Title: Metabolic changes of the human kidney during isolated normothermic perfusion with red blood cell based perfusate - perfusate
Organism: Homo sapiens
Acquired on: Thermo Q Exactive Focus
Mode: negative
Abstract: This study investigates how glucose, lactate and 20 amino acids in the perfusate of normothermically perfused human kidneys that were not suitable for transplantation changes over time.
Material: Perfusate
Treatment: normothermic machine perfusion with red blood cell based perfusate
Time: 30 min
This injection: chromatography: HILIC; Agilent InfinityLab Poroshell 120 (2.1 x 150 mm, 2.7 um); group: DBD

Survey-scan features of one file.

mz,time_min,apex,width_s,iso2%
213.186,2.02,1.6e5,3,-
217.061,2.02,1.6e5,8,-
349.352,2.02,1.6e5,2,-
313.386,2.02,1.5e5,2,-
327.253,2.02,1.4e5,3,-
510.611,2.02,1.4e5,2,-
192.990,2.02,1.2e5,6,-
323.189,2.02,1.1e5,1,-
312.329,2.02,1.1e5,1,-
215.033,2.02,1.1e5,9,-
292.344,2.02,1.0e5,2,-
326.048,2.02,8.5e4,9,-
437.972,2.02,8.4e4,4,-
187.097,2.02,8.4e4,2,-
289.341,2.02,7.8e4,2,-
313.238,2.02,7.6e4,3,-
146.997,2.02,7.2e4,5,-
263.023,2.02,6.8e4,3,-
251.352,2.02,6.6e4,2,-
173.082,2.02,6.6e4,3,-
152.002,2.02,6.2e4,3,-
384.007,2.02,6.0e4,5,-
338.961,2.02,5.7e4,2,-
251.201,2.02,5.6e4,1,-
425.363,2.02,5.5e4,6,-
302.065,2.02,5.4e4,4,-
300.376,2.02,4.9e4,2,-
187.028,2.02,4.6e4,1,-
407.033,2.02,4.4e4,2,-
186.052,2.02,4.2e4,6,-
397.332,2.02,3.9e4,3,-
295.107,2.02,3.7e4,7,-
225.186,2.02,3.1e5,2,-
150.886,2.02,2.4e5,11,-
224.100,2.02,8.1e4,4,-
243.992,2.02,7.2e4,3,-
214.047,2.02,5.6e4,3,-
142.982,2.02,4.9e4,8,-
236.039,2.02,4.7e4,2,-
238.343,2.02,4.7e4,2,-
152.883,2.03,2.6e5,11,-
116.004,2.03,2.4e5,12,-
96.922,2.03,2.1e5,11,-
108.902,2.03,1.3e5,10,-
154.881,2.03,9.0e4,11,-
110.899,2.03,8.9e4,11,-
248.080,2.03,7.0e4,2,-
231.117,2.03,6.5e4,1,-
231.921,2.03,4.5e4,12,-
222.314,2.03,3.7e4,1,-
297.243,2.03,2.4e5,3,-
185.154,2.03,1.6e5,3,-
197.154,2.03,8.7e4,3,-
145.050,2.03,8.5e4,3,-
439.969,2.03,8.2e4,5,-
167.835,2.03,4.9e4,3,-
226.966,2.03,4.8e4,15,-
243.009,2.03,4.4e4,3,-
258.991,2.03,3.9e4,1,-
235.915,2.03,3.2e4,3,-
304.143,2.04,3.1e5,3,31
403.154,2.04,1.1e5,2,-
331.161,2.04,9.1e4,2,-
295.228,2.04,4.8e4,3,-
319.152,2.04,3.8e4,20,-
241.012,2.04,1.2e5,8,-
269.212,2.04,8.9e4,3,-
183.139,2.04,7.1e4,3,-
249.113,2.04,6.4e4,1,-
329.152,2.05,2.4e5,3,-
271.228,2.05,2.0e5,3,-
299.259,2.05,1.2e5,3,-
217.144,2.05,7.1e4,2,-
331.149,2.05,7.0e4,3,-
449.363,2.05,3.9e4,5,-
352.057,2.05,3.9e4,2,-
115.003,2.05,3.4e4,5,-
156.012,2.05,3.3e4,2,-
249.162,2.05,3.2e4,2,-
187.051,2.06,1.5e5,3,-
193.108,2.06,1.4e5,4,-
155.108,2.06,5.4e4,7,-
158.090,2.06,4.4e4,4,-
236.105,2.06,3.8e4,2,-
134.080,2.06,3.6e4,42,-
178.844,2.06,3.6e4,5,-
180.842,2.06,3.4e4,5,-
181.061,2.06,3.3e4,4,-
160.061,2.06,3.3e4,13,-
207.139,2.06,3.2e4,19,-
153.868,2.06,7.7e4,10,-
164.091,2.06,5.6e4,19,-
185.045,2.06,4.3e4,4,-
242.089,2.06,3.4e4,2,-
139.017,2.06,3.2e4,16,-
201.066,2.07,7.7e4,4,-
208.061,2.07,4.8e4,4,-
356.171,2.07,3.9e4,3,-
287.222,2.07,1.9e5,3,-
138.875,2.07,7.5e4,10,-
191.107,2.07,5.4e4,5,-
241.181,2.07,5.2e4,6,-
266.187,2.07,4.6e4,2,-
127.076,2.07,4.0e4,24,-
126.905,2.07,3.6e4,43,-
285.207,2.07,3.5e4,2,-
447.348,2.07,3.5e4,8,-
209.082,2.07,3.2e4,4,-
595.494,2.08,1.1e5,7,-
189.113,2.08,7.7e4,4,-
127.001,2.08,5.7e4,14,-
167.108,2.08,4.9e4,4,-
189.140,2.08,1.3e5,32,-
243.196,2.08,9.8e4,4,-
136.878,2.08,7.3e4,10,-
171.832,2.08,6.1e4,19,-
593.478,2.08,5.9e4,10,-
155.866,2.08,4.9e4,12,-
389.043,2.08,4.9e4,5,-
140.872,2.08,4.8e4,9,-
234.803,2.08,3.7e4,8,-
208.789,2.08,3.6e4,6,-
241.106,2.09,7.5e4,11,-
150.075,2.09,4.3e4,12,-
539.431,2.09,4.1e4,6,-
239.165,2.09,3.4e4,4,-
137.072,2.09,4.4e4,14,-
230.801,2.09,3.2e4,15,-
110.044,2.09,3.2e4,5,-
144.045,2.10,2.1e5,5,-
167.837,2.10,6.4e4,11,-
596.497,2.10,4.6e4,6,-
221.082,2.12,1.0e5,6,-
244.138,2.12,3.2e4,7,-
185.118,2.12,1.6e5,27,-
178.051,2.12,7.4e4,7,-
213.149,2.12,5.3e4,8,-
125.900,2.12,3.9e4,7,-
447.134,2.12,3.7e4,5,-
196.903,2.13,9.8e4,26,-
215.165,2.13,8.0e4,13,-
217.098,2.14,9.1e4,7,-
266.804,2.14,4.8e4,20,-
169.834,2.15,9.0e4,41,-
159.156,2.15,7.2e4,7,-
192.078,2.15,4.1e4,46,-
125.900,2.15,3.5e4,5,-
162.933,2.16,3.6e4,4,-
259.028,2.18,5.8e4,28,-
74.033,2.18,3.5e4,121,-
192.911,2.19,1.3e5,31,-
316.890,2.20,1.2e5,43,-
239.092,2.20,1.1e5,15,-
201.113,2.20,6.2e4,15,-
162.933,2.20,3.6e4,5,-
328.133,2.21,8.8e4,15,-
173.118,2.23,4.5e4,64,-
284.055,2.23,3.9e4,9,-
131.061,2.23,3.5e4,41,-
279.960,2.27,3.7e4,39,-
159.076,2.28,7.1e4,55,-
162.934,2.28,3.6e4,4,-
301.041,2.29,4.6e4,22,-
223.111,2.29,4.3e4,14,-
300.049,2.32,9.1e4,24,-
116.080,2.33,7.4e4,20,-
162.933,2.34,4.0e4,3,-
168.999,2.35,4.6e4,10,-
113.097,2.36,2.7e5,26,-
255.056,2.36,1.7e5,25,-
162.933,2.36,4.1e4,4,-
158.090,2.39,6.8e4,25,-
204.942,2.41,3.7e4,34,-
159.155,2.44,7.3e4,8,-
136.863,2.45,1.4e5,72,-
162.933,2.48,3.4e4,4,-
750.541,2.56,3.2e4,18,-
159.157,2.58,7.1e4,9,-
159.050,2.59,7.5e4,7,-
242.176,2.59,1.9e5,28,-
162.934,2.59,3.4e4,6,-
145.087,2.62,4.3e4,60,-
113.061,2.62,4.0e4,30,-
391.133,2.64,2.3e5,23,-
159.155,2.64,8.1e4,7,-
177.128,2.64,4.9e4,23,-
355.166,2.65,7.8e4,19,-
159.048,2.65,8.8e4,8,-
136.898,2.65,5.0e4,2,-
293.054,2.67,6.5e4,18,-
278.153,2.68,6.9e4,23,-
159.050,2.71,7.2e4,3,-
249.063,2.73,4.8e4,15,-
159.156,2.73,7.8e4,5,-
241.052,2.79,1.2e5,17,-
240.059,2.80,3.4e4,23,-
216.961,2.81,5.2e4,23,-
263.100,2.82,3.2e4,15,-
88.012,2.88,4.8e4,37,-
151.061,2.89,1.2e5,27,-
325.055,2.89,6.1e4,74,-
233.039,2.91,5.5e4,30,-
553.135,2.91,4.6e4,22,-
516.156,2.91,1.9e5,27,-
243.062,2.93,3.0e5,24,-
319.139,2.93,1.3e5,22,-
141.011,2.93,3.3e4,7,-
124.991,2.94,1.5e5,39,-
248.080,2.94,3.9e4,8,-
330.091,2.94,3.9e4,19,-
232.987,2.94,3.2e4,21,-
221.039,2.95,3.3e4,21,-
119.985,2.96,3.3e4,21,-
230.990,2.97,8.1e4,18,-
306.058,2.97,8.0e4,24,-
180.859,2.98,1.2e5,93,-
554.129,2.98,6.6e4,21,-
303.083,2.99,4.1e4,24,-
222.080,2.99,7.0e4,59,-
174.059,3.02,1.0e5,42,-
134.990,3.02,4.0e4,4,-
135.074,3.05,3.5e4,3,-
355.116,3.05,3.3e4,25,-
182.856,3.06,4.4e4,85,-
329.190,3.07,5.0e4,23,-
177.860,3.08,8.0e4,93,-
141.011,3.08,3.2e4,5,-
552.132,3.08,1.8e5,26,-
320.143,3.08,3.3e4,20,-
153.030,3.09,4.8e4,22,-
198.934,3.10,8.1e4,95,-
259.022,3.10,6.0e4,54,-
198.113,3.11,4.7e4,18,-
214.022,3.11,5.0e4,20,-
189.000,3.15,1.0e5,24,-
282.934,3.15,3.2e4,53,-
187.003,3.15,3.1e5,24,-
263.063,3.15,4.6e4,19,-
837.335,3.15,4.0e4,34,-
305.976,3.16,4.3e4,26,-
135.072,3.16,9.3e4,9,-
283.051,3.16,6.3e4,25,-
221.030,3.18,1.2e5,40,-
199.064,3.18,3.6e4,84,-
210.931,3.20,2.0e5,53,-
259.936,3.20,5.1e4,98,-
192.990,3.20,6.3e4,30,-
182.861,3.20,4.9e4,93,-
195.052,3.20,4.1e4,27,-
313.908,3.22,3.9e4,33,-
179.860,3.22,4.9e4,87,-
277.014,3.23,2.5e5,26,-
279.011,3.23,2.5e5,26,-
174.008,3.23,1.8e5,26,-
280.937,3.23,7.0e4,59,-
198.027,3.23,6.9e4,27,-
463.987,3.23,3.6e4,21,-
281.008,3.23,8.5e4,26,-
354.985,3.23,8.0e4,27,-
174.002,3.23,4.8e4,23,-
291.209,3.25,5.4e4,32,-
257.939,3.25,1.5e5,100,-
134.990,3.25,9.7e4,14,-
356.915,3.25,4.6e4,29,-
213.017,3.25,3.8e4,28,-
197.060,3.25,3.2e4,24,-
152.023,3.26,1.5e5,23,-
222.010,3.26,6.6e4,58,-
330.481,3.27,8.9e4,27,-
196.011,3.27,4.0e4,23,-
838.001,3.27,6.3e4,9,-
409.986,3.27,5.9e4,23,-
327.485,3.27,5.5e4,23,-
156.944,3.27,5.4e4,47,-
466.983,3.27,4.8e4,29,-
165.055,3.27,4.0e4,47,-
329.922,3.28,1.2e5,35,-
355.984,3.28,6.8e4,20,-
305.160,3.28,4.1e4,25,-
182.032,3.28,3.9e4,21,-
135.074,3.29,9.4e4,9,-
110.917,3.29,1.0e5,36,-
117.019,3.29,5.3e4,40,-
149.045,3.30,4.4e4,35,-
236.096,3.30,4.1e4,52,-
158.049,3.30,3.5e4,35,-
311.998,3.30,3.2e4,26,-
498.990,3.30,4.9e4,5,-
207.029,3.31,2.2e5,22,-
328.484,3.31,9.9e4,26,-
331.479,3.31,5.4e4,23,-
249.034,3.31,4.7e4,18,-
281.054,3.32,1.9e5,28,-
209.934,3.32,5.9e4,46,-
202.928,3.32,5.4e4,91,-
253.941,3.33,9.5e4,43,-
252.023,3.33,4.7e4,25,-
169.007,3.33,8.1e4,69,-
134.988,3.33,8.1e4,10,-
172.005,3.34,1.4e5,26,-
199.954,3.34,5.3e4,38,-
96.987,3.34,3.6e4,25,-
188.035,3.34,9.5e4,32,-
836.003,3.34,5.1e4,4,-
358.979,3.34,3.2e4,21,-
460.992,3.35,9.7e4,29,-
171.067,3.35,3.9e4,31,-
252.973,3.35,3.3e4,25,-
329.482,3.36,1.1e5,26,-
144.045,3.36,5.4e4,38,-
490.489,3.36,3.3e4,10,-
94.990,3.36,1.2e5,44,-
836.669,3.36,3.6e4,15,-
500.321,3.37,3.3e4,10,-
74.940,3.37,2.4e5,49,-
258.921,3.37,6.4e4,36,-
311.912,3.37,4.0e4,32,-
838.665,3.37,3.8e4,18,-
224.007,3.38,7.8e4,70,-
837.000,3.38,4.4e4,3,-
357.981,3.38,4.3e4,16,-
180.946,3.38,3.4e4,38,-
127.943,3.38,1.8e5,40,-
171.056,3.38,1.4e5,28,-
137.035,3.38,7.4e4,31,-
434.892,3.38,4.9e4,22,-
694.664,3.38,3.9e4,6,-
498.324,3.38,3.3e4,26,-
108.920,3.39,3.0e5,37,-
178.949,3.39,6.1e4,35,-
407.988,3.40,4.6e4,14,-
462.989,3.40,1.3e5,31,-
251.945,3.40,1.3e5,47,-
399.166,3.40,8.4e4,25,-
324.944,3.40,5.0e4,42,-
200.951,3.40,3.8e4,37,-
517.989,3.40,3.5e4,20,-
253.019,3.41,1.5e5,28,-
301.982,3.41,1.2e5,28,-
303.979,3.41,1.0e5,28,-
299.985,3.41,6.1e4,28,-
839.996,3.41,3.7e4,19,-
288.996,3.41,3.7e4,26,-
209.026,3.41,7.6e4,21,-
202.960,3.41,4.5e4,51,-
515.992,3.41,4.4e4,22,-
106.923,3.42,2.8e5,39,-
187.019,3.42,1.7e5,31,-
91.967,3.42,1.3e5,42,-
331.918,3.42,1.0e5,34,-
464.986,3.42,1.0e5,28,-
356.982,3.42,8.2e4,20,-
221.970,3.42,6.1e4,55,-
314.905,3.42,5.9e4,36,-
234.931,3.42,5.6e4,32,-
176.952,3.42,4.8e4,32,-
497.659,3.42,4.4e4,8,-
461.990,3.42,3.7e4,20,-
204.132,3.42,3.6e4,67,-
199.970,3.43,1.9e5,30,-
332.915,3.43,1.7e5,44,-
312.908,3.43,1.3e5,37,-
197.958,3.43,1.2e5,34,-
246.982,3.43,1.0e5,30,-
276.931,3.43,8.8e4,40,-
278.938,3.43,5.7e4,29,-
499.656,3.43,3.4e4,11,-
248.979,3.43,1.5e5,28,-
174.861,3.43,7.2e4,94,-
176.859,3.43,5.3e4,87,-
250.976,3.44,1.0e5,29,-
200.931,3.44,1.0e5,92,-
458.995,3.44,3.3e4,20,-
695.330,3.44,3.2e4,9,-
203.129,3.44,2.8e5,69,-
254.938,3.44,1.9e5,46,-
371.161,3.45,4.3e4,30,-
135.073,3.45,6.6e4,7,-
141.011,3.45,3.7e4,20,-
267.124,3.45,3.2e4,21,-
178.859,3.46,7.9e4,94,-
167.834,3.47,8.3e4,64,-
226.004,3.47,4.1e4,43,-
168.832,3.48,1.2e5,96,-
209.067,3.48,4.7e4,33,-
305.046,3.49,6.1e4,20,-
236.093,3.52,4.3e4,16,-
165.837,3.53,2.4e5,96,-
303.050,3.53,1.8e5,19,-
163.840,3.55,2.5e5,97,-
222.968,3.56,2.5e5,61,-
123.022,3.56,4.3e4,58,-
166.835,3.56,3.1e5,96,-
216.124,3.57,3.2e4,36,-
186.002,3.60,1.3e5,13,-
215.042,3.60,3.6e4,22,-
273.071,3.60,1.8e5,25,-
237.008,3.60,1.2e5,12,-
239.005,3.62,1.0e5,15,-
237.916,3.62,9.1e4,24,-
